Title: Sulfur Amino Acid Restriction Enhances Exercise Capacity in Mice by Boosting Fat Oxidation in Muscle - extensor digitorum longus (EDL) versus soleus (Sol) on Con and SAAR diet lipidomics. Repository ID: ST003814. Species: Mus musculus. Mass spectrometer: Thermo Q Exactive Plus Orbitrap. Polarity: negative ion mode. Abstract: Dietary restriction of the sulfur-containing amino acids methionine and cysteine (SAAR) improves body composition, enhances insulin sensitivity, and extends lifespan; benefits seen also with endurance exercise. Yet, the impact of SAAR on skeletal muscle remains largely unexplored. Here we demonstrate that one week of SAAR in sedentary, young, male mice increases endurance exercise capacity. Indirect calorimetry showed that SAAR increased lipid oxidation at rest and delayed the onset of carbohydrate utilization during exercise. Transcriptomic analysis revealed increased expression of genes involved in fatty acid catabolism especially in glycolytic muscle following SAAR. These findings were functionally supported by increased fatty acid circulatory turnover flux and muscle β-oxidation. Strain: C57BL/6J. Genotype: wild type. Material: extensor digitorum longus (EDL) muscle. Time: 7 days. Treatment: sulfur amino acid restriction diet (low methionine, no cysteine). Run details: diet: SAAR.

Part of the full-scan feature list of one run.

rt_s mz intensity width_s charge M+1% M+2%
725 421.300 1.4e5 10 - - -
725 448.099 1.2e5 10 - - -
727 283.119 2.7e5 8 - - -
732 695.631 1.0e6 13 1 49 14
734 698.606 1.0e6 10 1 50 14
734 671.587 5.4e5 13 1 50 32
734 795.592 2.6e5 16 1 58 -
737 311.296 1.8e5 11 1 17 -
738 309.280 5.7e5 11 1 20 -
738 736.517 1.3e5 10 - - -
739 715.600 6.1e6 11 1 50 16
739 718.575 5.7e6 11 1 50 13
739 691.556 3.0e6 11 1 44 34
739 815.561 1.4e6 11 1 58 21
739 701.585 2.7e5 11 1 52 18
739 769.572 1.5e5 11 1 47 -
741 787.531 1.2e5 13 1 45 -
745 507.478 1.5e5 10 1 38 -
755 762.530 3.6e5 13 1 47 13
755 724.622 2.6e5 13 1 40 -
755 721.647 2.6e5 16 1 48 -
757 697.603 1.5e5 13 - - -
759 297.280 5.4e5 11 1 20 -
761 717.571 7.2e5 14 - - -
761 397.332 2.0e5 11 1 23 -
762 741.616 1.6e6 16 - - -
762 744.590 1.5e6 16 1 41 -
762 841.578 3.8e5 14 1 60 -
767 747.519 3.7e5 10 1 49 14
767 223.028 3.0e5 11 - - -
767 968.224 2.5e5 11 1 98 90
767 732.590 2.2e5 13 1 48 11
767 313.079 1.5e5 10 1 26 -
767 239.060 1.3e5 11 - - -
772 909.550 4.7e5 11 1 55 -
774 885.550 1.0e6 11 1 59 20
775 836.545 1.4e6 10 1 49 -
775 788.545 6.8e5 17 1 48 -
777 745.609 2.3e5 18 - - -
778 812.545 2.8e5 11 1 48 -
781 459.327 1.1e6 16 1 37 7
784 834.529 1.0e6 20 1 49 -
784 911.564 1.3e5 13 1 61 -
786 726.637 8.6e6 11 1 49 12
786 699.618 5.2e6 11 1 46 34
786 709.647 6.1e5 10 1 56 16
786 777.632 2.6e5 11 1 58 12
788 723.663 9.6e6 13 1 49 13
788 761.581 2.1e6 10 - - -
788 823.623 1.8e6 17 1 60 -
788 803.656 1.7e5 8 1 60 -
788 838.516 1.3e5 11 1 64 35
789 862.560 3.4e6 11 1 51 -
789 944.564 2.3e5 11 1 57 -
789 734.478 1.7e5 11 - - -
789 367.358 1.2e5 30 - - -
791 784.491 3.1e5 11 1 47 -
791 672.291 1.7e5 8 1 33 -
792 838.560 7.1e5 13 1 51 -
792 744.264 2.0e5 10 1 51 -
792 747.242 1.2e5 10 1 49 -
793 743.631 5.0e7 11 1 51 13
793 746.605 3.1e7 15 1 50 13
793 719.587 1.7e7 14 1 49 36
793 843.592 6.3e6 15 1 63 22
793 311.296 4.5e6 10 1 21 2
793 729.616 1.8e6 15 1 51 14
793 797.602 9.7e5 13 1 49 13
793 825.631 5.7e5 18 1 46 14
793 683.606 4.3e5 11 1 42 13
793 967.880 4.1e5 13 1 70 23
793 939.849 3.6e5 13 1 68 23
793 949.765 3.1e5 14 1 68 21
793 742.984 3.0e5 7 1 49 -
793 995.785 3.0e5 13 1 72 22
793 773.641 2.6e5 14 1 47 -
793 841.596 2.4e5 11 1 76 -
793 995.913 2.3e5 8 1 64 31
793 981.768 1.9e5 11 1 72 37
793 745.954 1.9e5 8 1 50 -
793 805.644 1.3e5 10 1 46 -
793 393.299 1.2e5 8 - - -
793 818.611 1.2e5 10 1 42 -
795 790.612 2.1e5 11 1 67 20
798 764.544 2.5e6 10 1 43 13
798 814.560 1.1e6 21 - - -
798 815.562 9.0e5 22 - - -
798 846.549 2.1e5 10 1 41 85
799 519.348 3.6e5 13 1 39 -
800 643.556 1.2e5 11 1 41 43
802 337.311 9.2e5 11 1 22 -
802 667.600 2.7e5 13 1 45 14
802 670.574 1.8e5 13 - - -
803 760.492 9.4e5 10 1 48 -
803 850.560 4.6e5 10 1 48 -
805 802.561 1.6e5 11 1 48 -
805 912.576 1.3e5 13 1 68 -
806 223.028 3.0e5 13 - - -
806 549.525 1.7e5 11 1 38 -
807 888.576 3.2e6 10 1 56 17
807 970.579 2.5e5 10 1 53 23
807 864.532 1.4e5 10 1 52 56
809 866.582 1.7e5 11 1 27 -
810 840.576 9.6e5 11 1 54 18
813 790.560 6.7e6 13 1 47 12
813 766.516 2.7e5 13 1 42 38
815 872.563 5.0e5 13 1 52 14
815 744.593 2.6e5 13 - - -
815 788.545 2.6e5 16 1 44 -
815 954.566 1.2e5 14 1 53 -
816 876.576 2.3e5 10 1 55 -
816 834.506 1.4e5 7 1 71 27
817 700.325 5.0e5 10 1 32 8
819 733.602 1.6e5 18 1 41 -
820 757.647 3.8e5 17 1 44 -
820 690.284 1.5e5 10 1 28 -
820 810.506 1.3e5 8 1 56 -
822 786.508 3.7e6 10 1 53 14
822 868.511 3.2e5 8 1 51 -
822 844.468 1.3e5 8 1 53 36
823 738.510 1.9e5 10 1 49 -
823 806.608 1.2e5 101 - - -
824 778.560 2.6e5 10 1 32 -
826 425.364 2.2e5 15 1 30 -
827 922.534 3.9e5 14 1 52 42
827 325.311 2.3e5 11 1 25 -
827 383.353 1.3e5 28 1 29 -
827 949.548 1.2e5 18 1 80 -
829 946.579 2.7e6 14 1 57 -
829 840.533 1.6e6 14 1 53 40
829 725.641 1.7e5 14 - - -
829 549.525 1.2e5 20 1 35 -
830 864.576 5.5e7 10 1 53 16
830 997.867 9.7e5 10 1 62 34
830 867.549 6.3e5 15 1 50 -
830 850.561 4.8e5 11 1 54 22
830 813.597 4.4e5 11 1 59 17
830 790.533 3.0e5 11 1 75 -
830 775.615 2.0e5 14 1 62 -
830 742.539 1.5e5 11 - - -
830 802.561 1.5e5 11 1 48 -
830 793.629 1.3e5 11 1 48 -
831 816.576 1.6e7 10 1 49 13
831 836.523 7.5e5 10 1 55 17
831 863.766 2.6e5 8 - - -
831 786.302 2.0e5 31 1 35 -
831 790.634 1.6e5 15 - - -
831 777.631 1.2e5 10 1 43 -
831 659.550 1.2e5 22 - - -
833 840.576 1.3e7 11 1 51 -
833 898.578 8.2e5 13 1 52 19
834 792.531 5.0e5 14 1 43 37
834 409.311 4.2e5 10 1 37 -
834 843.549 2.3e5 17 - - -
834 819.549 1.9e5 14 1 50 -
834 980.580 1.2e5 15 1 64 -
836 922.579 7.3e5 13 1 54 -
836 746.640 3.4e5 20 - - -
836 692.324 3.2e5 11 1 32 -
836 818.541 1.5e5 27 - - -
836 766.535 1.2e5 7 - - -
837 683.600 1.4e5 46 - - -
838 751.694 8.9e5 10 1 59 16
838 804.576 3.9e5 11 1 46 -
838 754.668 3.6e5 13 1 49 -
838 729.648 1.4e5 13 - - -
840 223.028 6.0e5 11 - - -
840 239.060 2.0e5 10 - - -
840 812.522 1.6e5 10 1 41 -
841 890.591 3.0e6 10 1 57 17
841 972.594 2.7e5 11 1 56 17
843 842.589 2.2e6 28 - - -
843 869.564 1.3e5 14 1 53 -
844 762.508 1.7e7 10 1 48 13
844 771.662 4.1e6 11 1 51 15
844 867.595 3.4e6 10 1 31 7
844 774.636 2.0e6 11 1 47 13
844 871.620 7.5e5 11 1 50 19
844 749.616 5.7e5 15 1 36 9
845 789.612 4.2e6 10 1 48 14
845 844.511 1.4e6 11 1 50 14
845 714.509 6.8e5 11 1 44 11
845 948.594 5.8e5 11 1 52 19
845 820.466 3.4e5 13 1 52 37
845 842.547 3.1e5 8 - - -
845 926.513 2.8e5 11 1 53 24
845 765.568 2.2e5 10 1 47 53
845 682.285 1.6e5 11 - - -
845 851.656 1.2e5 15 1 55 -
845 439.379 1.2e5 21 - - -
847 700.325 1.6e6 11 1 34 7
847 738.509 7.4e5 11 1 47 12
847 847.485 1.5e5 20 - - -
848 658.240 1.6e5 11 - - -
848 685.257 1.3e5 11 - - -
850 770.511 3.7e5 10 1 56 14
851 924.592 2.2e5 24 1 52 -
853 792.576 5.8e6 10 1 48 13
853 874.579 6.2e5 10 1 56 18
853 956.583 1.3e5 10 1 58 -
854 768.532 3.7e5 11 1 50 -
855 788.524 8.2e6 10 1 50 14
855 870.527 7.8e5 10 1 51 16
855 663.568 3.1e5 13 1 40 14
855 846.482 2.5e5 10 - - -
855 952.529 1.8e5 10 1 55 -
857 848.581 1.3e6 10 1 52 -
857 878.592 5.7e5 11 1 50 16
857 740.524 5.3e5 11 1 42 -
857 804.293 5.2e5 13 1 32 -
857 830.591 2.0e5 15 1 40 -
857 744.594 1.8e5 34 - - -
857 930.582 1.3e5 10 1 62 -
858 339.327 1.6e6 10 1 23 -
858 765.527 6.4e5 10 1 25 -
858 846.525 1.6e5 10 1 45 -
860 838.540 6.3e5 11 1 55 -
860 854.592 1.6e5 11 1 46 -
861 850.594 2.2e5 23 - - -
861 824.581 1.3e5 10 - - -
862 365.342 1.2e5 13 - - -
864 818.592 1.6e7 10 1 50 13
864 900.595 1.8e6 11 1 53 15
864 794.547 1.1e6 11 1 50 42
864 821.565 5.1e5 11 1 48 14
864 876.550 3.5e5 11 1 53 48
864 982.598 3.4e5 10 1 55 18
864 804.577 2.2e5 10 1 51 -
864 591.572 1.7e5 13 1 42 -
864 744.555 1.5e5 6 1 37 -
864 903.568 1.3e5 11 1 51 -
865 791.633 1.7e5 14 - - -
868 517.426 1.4e5 10 1 33 -
868 689.584 1.2e5 14 1 46 -
869 814.539 1.2e5 11 - - -
871 776.523 6.1e5 11 1 51 12
871 223.028 3.2e5 10 - - -
871 831.492 1.9e5 11 1 67 -
871 803.627 1.4e5 11 1 48 -
872 746.514 1.1e7 10 1 48 -
872 828.516 1.3e6 10 1 51 -
872 804.472 4.2e5 10 1 47 38
872 910.519 2.9e5 10 1 50 18
872 809.510 1.3e5 10 1 45 -
875 718.316 3.8e6 10 1 32 6
875 694.271 7.5e5 10 1 29 35
875 722.514 7.1e5 8 1 48 -
875 698.514 3.5e5 10 1 41 -
875 817.308 2.1e5 27 - - -
875 721.291 1.9e5 8 1 28 -
878 716.525 7.8e5 10 1 41 9
881 814.334 1.6e6 30 1 37 7
881 596.526 1.9e5 8 1 37 -
882 892.607 9.4e6 10 1 55 17
882 772.528 2.3e6 10 1 49 13
882 974.610 1.2e6 10 1 54 21
882 868.563 8.3e5 10 1 50 39
882 895.581 3.8e5 10 1 55 16
882 950.565 2.7e5 10 1 52 43
882 854.532 2.4e5 11 1 72 13
882 878.592 1.5e5 8 1 47 -
882 776.581 1.4e5 10 1 57 -
882 847.581 1.2e5 14 - - -
884 844.607 3.7e6 13 1 50 14
884 926.610 5.1e5 11 1 44 14
884 820.563 3.1e5 13 - - -
884 790.634 1.4e5 30 - - -
885 868.607 2.9e6 11 1 56 15
885 748.529 1.5e6 11 1 47 13
885 950.611 3.6e5 11 1 61 20
885 830.531 1.9e5 11 1 39 -
886 724.529 5.4e5 11 1 48 14
888 353.343 5.2e5 10 1 25 -
888 671.573 1.8e5 14 1 49 -
889 720.356 5.3e5 13 1 35 9
889 832.607 2.2e5 11 1 56 -
893 895.625 4.0e5 11 1 31 -
893 799.692 1.6e5 10 1 45 -
895 790.539 3.9e7 11 1 50 14
895 872.542 4.1e6 11 1 49 14
895 848.498 1.0e6 13 1 55 38
895 954.545 7.0e5 13 1 53 18
895 853.535 4.2e5 11 - - -
895 622.542 2.5e5 10 1 48 -
895 804.611 2.3e5 11 1 55 54
895 930.500 1.6e5 13 1 61 -
895 775.548 1.3e5 13 - - -
895 862.593 1.3e5 97 - - -
896 875.516 5.0e5 13 1 50 15
896 778.594 2.5e5 84 - - -
896 637.361 1.7e5 8 1 47 -
896 888.513 1.6e5 11 1 54 -
896 966.762 1.3e5 14 1 44 -
896 789.811 1.2e5 8 - - -
898 742.540 1.9e6 11 1 48 12
898 817.642 3.9e5 10 1 57 35
898 760.533 3.3e5 11 1 47 -
898 824.542 2.3e5 11 1 51 -
899 766.539 3.8e6 11 1 46 13
899 848.542 4.6e5 10 1 51 14
899 824.498 1.3e5 13 1 44 -
900 710.315 8.3e5 11 1 31 8
902 713.290 5.4e5 11 1 39 9
902 686.271 4.4e5 11 1 35 42
902 816.555 4.1e5 10 1 41 -
902 770.615 1.3e5 8 1 47 -
903 830.636 3.6e5 10 1 52 16
903 870.622 3.5e5 11 1 62 27
903 806.596 1.3e5 7 1 69 60
903 819.792 1.2e5 11 - - -
905 595.542 9.3e6 11 1 40 8
905 598.517 2.4e6 11 1 37 7
905 571.498 1.2e6 11 1 42 32
905 820.608 4.2e5 11 1 57 20
905 695.504 3.5e5 13 1 56 -
905 581.527 2.3e5 13 1 37 -
905 535.521 2.1e5 11 1 48 -
906 832.324 7.8e6 11 1 36 7
906 808.280 1.1e6 13 1 32 36
906 818.308 1.7e5 17 1 29 -
906 610.542 1.3e5 10 - - -
907 700.530 2.1e6 10 1 46 11
907 835.299 8.6e5 13 1 36 7
907 782.532 3.0e5 10 1 42 -
907 758.488 1.2e5 8 - - -
909 747.544 1.4e5 38 - - -
910 563.342 6.6e5 8 1 43 16
913 750.544 2.1e5 7 - - -
913 633.619 1.6e5 14 1 49 -
914 846.624 2.0e6 11 1 51 16
914 928.626 2.7e5 11 1 58 17
914 822.578 2.2e5 11 1 49 42
916 726.545 4.5e6 11 1 44 11
916 784.503 2.6e5 10 1 45 39
916 890.551 1.4e5 8 1 52 -
916 811.523 1.2e5 8 1 56 -
917 367.358 2.4e6 11 1 26 3
917 808.548 6.0e5 10 1 53 15
917 869.675 3.7e5 11 1 57 18
917 814.641 1.7e5 10 1 58 -
919 804.555 5.7e5 10 1 50 12
920 774.544 5.2e6 11 1 49 -
920 792.555 1.1e6 11 1 44 -
920 856.548 6.4e5 11 1 47 -
920 938.550 1.5e5 10 1 55 -
922 832.503 2.5e5 11 1 52 48
922 859.526 1.5e5 8 1 41 -
923 545.458 2.3e5 8 1 42 -
923 621.474 1.4e5 11 1 39 -
924 750.546 6.2e5 7 1 50 -
924 679.637 5.4e5 13 1 54 13
924 682.612 1.7e5 11 1 51 -
924 832.550 1.2e5 10 1 43 -
926 749.558 9.7e5 37 - - -
926 744.557 7.6e5 11 1 41 -
927 677.435 1.9e5 13 1 52 -
927 872.637 1.3e5 18 1 61 -
929 605.479 1.5e5 10 1 43 -
930 624.558 5.7e6 10 1 41 9
930 627.532 1.1e6 10 1 44 11
930 600.513 1.1e6 10 1 39 27
930 564.537 4.5e5 10 1 41 -
930 724.520 1.5e5 8 - - -
930 725.516 1.3e5 21 1 39 25
930 610.541 1.3e5 8 - - -
931 932.318 8.0e5 13 1 36 8
931 935.292 1.4e5 11 1 31 -
931 858.560 1.2e5 21 - - -
931 908.274 1.2e5 11 - - -
933 699.605 3.9e6 13 1 48 14
933 702.580 8.6e5 11 1 48 12
933 776.556 8.2e5 21 1 50 11
933 675.561 4.1e5 11 1 44 33
933 794.571 1.5e5 10 1 47 -
934 799.566 2.6e5 10 1 61 20
934 842.633 1.6e5 35 1 40 -
936 750.562 4.3e5 31 - - -
936 827.725 1.2e5 14 1 65 -
937 866.673 1.8e5 8 1 49 -
938 481.426 1.2e5 15 1 42 -
940 748.387 7.5e5 11 1 42 12
940 762.633 3.7e5 15 - - -
940 705.653 1.6e5 13 1 49 27
943 725.559 8.5e5 31 1 47 12
943 997.856 2.5e5 14 1 77 22
943 699.545 1.2e5 25 - - -
944 381.374 8.5e5 24 1 30 -
944 845.676 8.4e5 11 1 52 -
944 821.632 1.6e5 8 1 48 -
944 702.546 1.4e5 10 1 37 -
945 927.678 1.5e5 8 1 58 -
948 871.691 1.9e6 11 1 55 17
948 725.620 1.0e6 17 - - -
948 834.624 6.7e5 10 1 57 39
948 953.695 2.9e5 11 1 60 20
948 847.647 2.8e5 11 1 76 53
948 874.661 1.5e5 23 1 61 -
950 738.346 2.6e6 13 1 31 8
950 858.668 1.3e6 10 1 52 16
950 798.645 4.1e5 10 1 49 15
